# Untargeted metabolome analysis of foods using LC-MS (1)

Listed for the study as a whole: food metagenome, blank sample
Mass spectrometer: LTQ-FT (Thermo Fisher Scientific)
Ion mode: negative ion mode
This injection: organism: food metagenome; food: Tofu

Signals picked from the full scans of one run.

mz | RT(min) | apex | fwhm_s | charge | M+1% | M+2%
550.142 | 91.62 | 1.7e4 | 19 | 1 | 10 | 55
595.289 | 91.72 | 3.1e4 | 89 | 1 | 25 | 4
490.130 | 92.20 | 4.9e4 | 12 | 1 | 15 | 95
784.449 | 92.20 | 4.3e4 | 12 | 1 | 43 | 62
550.142 | 92.20 | 2.1e4 | 12 | 1 | 10 | 66
555.344 | 92.52 | 2.9e4 | 19 | 1 | 31 | 4
494.124 | 92.72 | 1.7e4 | 17 | 1 | 20 | 9
784.449 | 92.77 | 7.0e4 | 17 | 1 | 43 | 62
490.130 | 92.77 | 6.0e4 | 17 | 1 | 14 | 102
550.141 | 92.77 | 2.4e4 | 17 | 1 | 14 | 64
784.478 | 94.16 | 2.9e4 | 52 | 1 | 44 | 5
492.127 | 94.43 | 2.7e4 | 23 | 1 | 12 | -
786.447 | 94.43 | 1.8e4 | 23 | - | - | -
727.501 | 94.59 | 3.7e4 | 61 | 1 | 39 | 7
717.472 | 94.64 | 2.9e4 | 58 | 1 | 39 | 26
480.971 | 94.81 | 4.7e4 | 77 | 1 | 8 | -
739.335 | 95.83 | 3.2e4 | 19 | 1 | 42 | 7
729.306 | 95.83 | 2.4e4 | 19 | 1 | 42 | 28
693.329 | 95.83 | 1.6e4 | 19 | 1 | 34 | -
788.509 | 96.42 | 6.1e4 | 57 | 1 | 44 | 9
725.486 | 96.73 | 3.2e4 | 122 | - | - | -
271.228 | 96.73 | 2.4e4 | 50 | 1 | 13 | -
490.130 | 96.94 | 8.9e4 | 20 | 1 | 14 | 95
798.429 | 96.94 | 2.4e4 | 17 | 1 | 39 | 67
494.125 | 96.98 | 2.7e4 | 20 | 1 | 14 | 11
550.142 | 97.03 | 2.6e4 | 20 | 1 | 13 | 69
622.373 | 97.33 | 2.1e4 | 37 | 1 | 27 | 4
715.457 | 97.82 | 4.1e4 | 60 | 1 | 43 | 28
490.130 | 98.08 | 9.4e4 | 17 | 1 | 16 | 101
550.142 | 98.08 | 2.9e4 | 21 | 1 | 12 | 63
494.124 | 98.08 | 2.8e4 | 21 | 1 | 16 | 8
454.153 | 98.08 | 1.5e4 | 21 | 1 | 22 | 66
575.144 | 98.83 | 1.7e4 | 16 | 1 | 13 | -
550.142 | 98.97 | 3.6e4 | 68 | 1 | 13 | -
494.124 | 98.97 | 3.4e4 | 68 | - | - | -
454.153 | 98.97 | 2.1e4 | 68 | 1 | 4 | -
493.131 | 99.15 | 1.7e4 | 68 | - | - | -
798.429 | 99.19 | 1.9e4 | 62 | - | - | -
1078.770 | 99.24 | 5.7e4 | 24 | 1 | 78 | 45
794.478 | 99.24 | 5.4e4 | 27 | 1 | 46 | 30
804.506 | 99.24 | 2.3e4 | 24 | 1 | 45 | 9
575.144 | 99.24 | 2.2e4 | 21 | 1 | 18 | -
1088.798 | 99.24 | 1.8e4 | 24 | 1 | 83 | 29
265.148 | 99.50 | 5.8e4 | 29 | - | - | -
552.139 | 99.55 | 2.4e4 | 68 | 1 | 13 | -
715.335 | 99.73 | 2.7e4 | 20 | 1 | 35 | 6
705.306 | 99.73 | 1.8e4 | 17 | 1 | 40 | 26
465.313 | 99.93 | 5.8e4 | 21 | 1 | 28 | 4
265.148 | 100.12 | 9.4e4 | 39 | 1 | 10 | 3
717.473 | 100.25 | 1.8e4 | 29 | 1 | 44 | 24
725.486 | 100.30 | 6.5e4 | 29 | 1 | 41 | -
887.569 | 100.30 | 1.5e4 | 26 | 1 | 59 | 32
271.228 | 100.38 | 5.4e4 | 16 | 1 | 14 | -
429.245 | 100.38 | 4.3e4 | 29 | 1 | 17 | 30
411.235 | 100.38 | 2.6e4 | 127 | 1 | 18 | 36
443.225 | 100.42 | 3.8e4 | 122 | 1 | 18 | 31
445.240 | 100.42 | 3.7e4 | 58 | 1 | 15 | -
475.215 | 100.42 | 1.5e4 | 72 | 1 | 15 | 34
759.456 | 100.73 | 4.5e4 | 13 | 1 | 36 | 10
429.245 | 100.73 | 3.5e4 | 99 | 1 | 19 | -
815.519 | 100.73 | 1.8e4 | 37 | 1 | 38 | 8
297.244 | 100.91 | 2.1e4 | 24 | - | - | -
885.553 | 101.09 | 2.6e4 | 35 | 1 | 45 | 26
297.244 | 101.13 | 3.6e4 | 21 | 1 | 15 | -
530.968 | 101.18 | 5.0e4 | 56 | 1 | 9 | -
594.964 | 101.18 | 4.7e4 | 56 | - | - | -
699.463 | 101.31 | 2.2e4 | 19 | 1 | 33 | 30
815.519 | 101.36 | 1.7e4 | 16 | 1 | 48 | -
713.442 | 101.40 | 6.5e4 | 27 | 1 | 37 | 26
723.471 | 101.40 | 2.5e4 | 24 | 1 | 37 | -
426.302 | 101.49 | 2.5e4 | 13 | 1 | 21 | -
635.418 | 101.54 | 1.6e4 | 13 | 1 | 24 | -
671.395 | 101.54 | 1.6e4 | 13 | 1 | 33 | 22
315.255 | 101.63 | 5.5e4 | 37 | - | - | -
745.477 | 101.63 | 2.2e4 | 13 | 1 | 36 | -
253.254 | 101.76 | 3.2e4 | 29 | 1 | 14 | -
441.313 | 101.89 | 5.9e4 | 13 | 1 | 22 | -
815.519 | 102.02 | 8.2e4 | 16 | 1 | 43 | 8
697.447 | 102.11 | 4.5e4 | 16 | 1 | 37 | 28
299.260 | 102.16 | 4.9e4 | 53 | - | - | -
711.427 | 102.16 | 2.8e4 | 19 | 1 | 41 | 25
859.545 | 102.20 | 4.9e4 | 18 | 1 | 39 | 10
695.432 | 102.20 | 1.6e4 | 58 | 1 | 39 | 31
703.430 | 102.29 | 2.7e4 | 16 | 1 | 31 | 9
407.266 | 102.33 | 7.8e4 | 21 | 1 | 16 | 6
707.534 | 102.33 | 6.1e4 | 13 | 1 | 36 | 27
661.546 | 102.33 | 2.2e4 | 13 | 1 | 35 | -
705.461 | 102.33 | 2.1e4 | 18 | 1 | 37 | -
687.580 | 102.33 | 1.8e4 | 15 | 1 | 33 | -
707.477 | 102.37 | 1.7e4 | 32 | 1 | 40 | -
467.329 | 102.42 | 1.7e4 | 13 | 1 | 29 | -
399.253 | 102.46 | 1.7e4 | 191 | - | - | -
397.255 | 102.59 | 5.7e4 | 197 | - | - | -
699.463 | 102.77 | 7.6e4 | 27 | 1 | 39 | 26
709.492 | 102.77 | 3.1e4 | 29 | 1 | 33 | 8
444.246 | 103.13 | 4.2e4 | 54 | - | - | -
591.369 | 103.13 | 2.6e4 | 13 | 1 | 26 | 24
555.392 | 103.18 | 6.6e4 | 13 | 1 | 31 | 4
677.552 | 103.31 | 4.9e4 | 154 | 1 | 35 | 32
573.325 | 103.35 | 5.0e4 | 159 | - | - | -
575.322 | 103.40 | 1.8e4 | 212 | - | - | -
707.477 | 103.49 | 3.9e4 | 30 | 1 | 34 | -
619.423 | 103.54 | 6.3e4 | 14 | 1 | 30 | 5
699.463 | 103.72 | 1.9e4 | 53 | - | - | -
695.432 | 104.09 | 5.5e4 | 31 | 1 | 38 | 25
691.458 | 104.28 | 2.8e4 | 28 | 1 | 31 | 19
717.474 | 104.42 | 1.7e4 | 39 | 1 | 44 | 28
499.365 | 104.70 | 5.9e4 | 19 | 1 | 26 | 3
535.342 | 104.70 | 2.2e4 | 17 | 1 | 18 | 23
309.175 | 104.79 | 6.2e4 | 25 | 1 | 13 | -
495.348 | 104.84 | 2.9e4 | 190 | 1 | 19 | 32
711.508 | 104.89 | 1.7e4 | 17 | 1 | 34 | 9
525.381 | 104.93 | 3.9e4 | 14 | - | - | -
774.652 | 105.17 | 7.6e4 | 12 | 1 | 19 | 15
626.726 | 105.17 | 6.0e4 | 12 | 1 | 34 | -
480.795 | 105.17 | 3.5e4 | 12 | 1 | 37 | 3
190.929 | 105.17 | 3.4e4 | 15 | - | - | -
334.864 | 105.17 | 3.0e4 | 15 | - | - | -
554.721 | 105.17 | 2.8e4 | 12 | 1 | 6 | 11
772.657 | 105.17 | 2.3e4 | 12 | 1 | 36 | -
625.643 | 105.17 | 2.2e4 | 12 | 1 | 32 | -
920.584 | 105.17 | 2.0e4 | 12 | 1 | 27 | 22
408.790 | 105.17 | 1.9e4 | 12 | - | - | -
700.652 | 105.17 | 1.7e4 | 12 | - | - | -
364.800 | 105.17 | 1.6e4 | 12 | - | - | -
